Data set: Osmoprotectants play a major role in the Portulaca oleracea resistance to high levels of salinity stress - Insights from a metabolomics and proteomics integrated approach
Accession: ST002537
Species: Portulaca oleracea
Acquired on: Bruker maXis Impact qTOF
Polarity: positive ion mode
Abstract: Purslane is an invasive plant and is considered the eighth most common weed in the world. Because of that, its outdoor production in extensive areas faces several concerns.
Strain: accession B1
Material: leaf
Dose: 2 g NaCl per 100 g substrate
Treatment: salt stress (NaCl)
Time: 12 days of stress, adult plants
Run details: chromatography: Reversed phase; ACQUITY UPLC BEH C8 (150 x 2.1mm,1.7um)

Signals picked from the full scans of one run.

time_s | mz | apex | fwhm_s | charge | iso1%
59 | 488.285 | 2.8e3 | 3 | - | -
59 | 394.162 | 2.6e3 | 3 | - | -
59 | 430.243 | 2.5e3 | 6 | 1 | 45
59 | 326.232 | 8.1e3 | 3 | 1 | 28
59 | 371.147 | 7.0e3 | 4 | 1 | 21
59 | 409.182 | 6.8e3 | 5 | 1 | 26
59 | 345.139 | 3.4e3 | 6 | - | -
59 | 1146.328 | 3.1e3 | 4 | - | -
59 | 413.111 | 2.8e3 | 4 | - | -
60 | 441.155 | 3.1e3 | 5 | - | -
60 | 441.245 | 3.0e3 | 4 | 1 | 26
60 | 373.183 | 2.8e3 | 5 | - | -
60 | 380.183 | 2.7e3 | 2 | - | -
60 | 375.153 | 2.4e3 | 1 | - | -
60 | 343.127 | 2.4e3 | 3 | - | -
60 | 304.190 | 1.3e4 | 3 | 1 | 17
60 | 378.168 | 9.1e3 | 3 | 1 | 30
60 | 340.212 | 6.9e3 | 3 | 1 | 25
60 | 324.216 | 4.3e3 | 4 | 1 | 28
60 | 420.222 | 3.0e3 | 3 | 1 | 33
61 | 322.201 | 1.4e4 | 4 | 1 | 26
61 | 362.193 | 8.9e3 | 3 | 1 | 26
61 | 355.173 | 5.0e3 | 6 | 1 | 21
66 | 291.195 | 3.8e3 | 5 | 1 | 25
68 | 904.524 | 3.2e3 | 4 | 1 | 73
68 | 925.473 | 2.7e3 | 4 | 1 | 32
68 | 920.519 | 2.6e3 | 4 | 1 | 55
68 | 934.536 | 5.6e3 | 4 | 1 | 67
69 | 1076.896 | 3.5e3 | 4 | 3 | 163
69 | 939.491 | 2.8e3 | 4 | 1 | 74
69 | 907.465 | 2.7e3 | 5 | 1 | 61
70 | 318.300 | 6.0e3 | 4 | 1 | 29
70 | 325.143 | 4.4e3 | 4 | 1 | 34
72 | 763.416 | 9.0e3 | 4 | 1 | 45
72 | 742.472 | 1.1e4 | 4 | 1 | 43
72 | 758.467 | 7.6e3 | 4 | 1 | 53
72 | 619.433 | 4.3e3 | 12 | 1 | 44
72 | 779.400 | 2.7e3 | 4 | 1 | 54
73 | 747.427 | 1.5e4 | 4 | 1 | 51
73 | 553.277 | 4.3e3 | 4 | 1 | 39
73 | 293.211 | 3.9e3 | 10 | 1 | 30
73 | 772.483 | 1.7e4 | 4 | 1 | 50
73 | 777.438 | 1.6e4 | 4 | 1 | 50
73 | 537.302 | 8.7e3 | 4 | 1 | 35
73 | 353.268 | 5.6e3 | 4 | 1 | 33
73 | 793.413 | 4.3e3 | 4 | 1 | 46
74 | 745.412 | 1.3e4 | 5 | 1 | 48
74 | 761.386 | 4.9e3 | 4 | 1 | 41
74 | 285.335 | 4.0e3 | 4 | - | -
75 | 740.456 | 6.4e3 | 5 | 1 | 54
75 | 765.432 | 3.4e3 | 7 | 1 | 57
76 | 760.480 | 2.9e3 | 7 | 1 | 52
77 | 774.496 | 5.3e3 | 7 | 1 | 51
77 | 749.442 | 4.8e3 | 4 | 1 | 45
77 | 569.381 | 4.1e3 | 61 | - | -
77 | 744.485 | 3.3e3 | 6 | 1 | 47
77 | 309.242 | 2.8e3 | 4 | - | -
77 | 779.452 | 5.7e3 | 4 | 1 | 47
77 | 539.318 | 3.1e3 | 4 | 1 | 35
77 | 1039.832 | 2.7e3 | 7 | 2 | 69
77 | 520.339 | 2.4e3 | 6 | 1 | 37
78 | 383.258 | 3.2e3 | 5 | 1 | 20
78 | 728.449 | 2.7e3 | 5 | 1 | 57
79 | 618.427 | 4.1e3 | 14 | - | -
80 | 329.172 | 2.3e3 | 59 | - | -
80 | 717.417 | 3.7e3 | 4 | 1 | 51
81 | 409.274 | 1.1e4 | 6 | 1 | 29
81 | 712.462 | 2.8e3 | 4 | 1 | 53
81 | 599.409 | 2.6e3 | 18 | - | -
82 | 615.404 | 2.5e3 | 13 | 1 | 62
82 | 730.465 | 2.7e3 | 5 | - | -
83 | 704.449 | 2.9e3 | 5 | 1 | 42
83 | 633.413 | 2.6e3 | 7 | - | -
83 | 307.190 | 3.8e3 | 19 | - | -
83 | 731.435 | 3.5e3 | 4 | 1 | 42
84 | 583.414 | 9.2e3 | 8 | 1 | 58
84 | 565.404 | 3.8e3 | 8 | 1 | 46
84 | 375.269 | 2.4e3 | 4 | - | -
85 | 623.406 | 4.3e3 | 9 | - | -
85 | 639.380 | 3.1e3 | 8 | - | -
86 | 600.417 | 3.5e4 | 9 | - | -
86 | 393.281 | 2.9e3 | 4 | 1 | 39
86 | 585.425 | 2.8e3 | 8 | 1 | 35
87 | 601.423 | 2.6e4 | 9 | 1 | 37
92 | 824.551 | 4.2e3 | 6 | 1 | 58
93 | 829.505 | 4.0e3 | 5 | - | -
93 | 401.284 | 2.6e3 | 5 | 1 | 41
93 | 294.938 | 3.6e3 | 48 | - | -
94 | 786.490 | 3.9e3 | 4 | 1 | 56
94 | 813.512 | 2.9e3 | 6 | - | -
95 | 828.537 | 3.4e3 | 5 | - | -
96 | 353.266 | 3.4e3 | 5 | 1 | 29
98 | 304.261 | 4.2e3 | 3 | - | -
99 | 826.563 | 2.6e3 | 11 | 1 | 54
100 | 811.495 | 3.9e3 | 5 | 1 | 54
100 | 812.541 | 2.8e3 | 9 | - | -
101 | 806.543 | 3.1e3 | 6 | 1 | 52
101 | 856.523 | 3.1e3 | 5 | 1 | 60
101 | 934.638 | 2.6e3 | 5 | 1 | 62
102 | 762.490 | 4.5e3 | 5 | 1 | 52
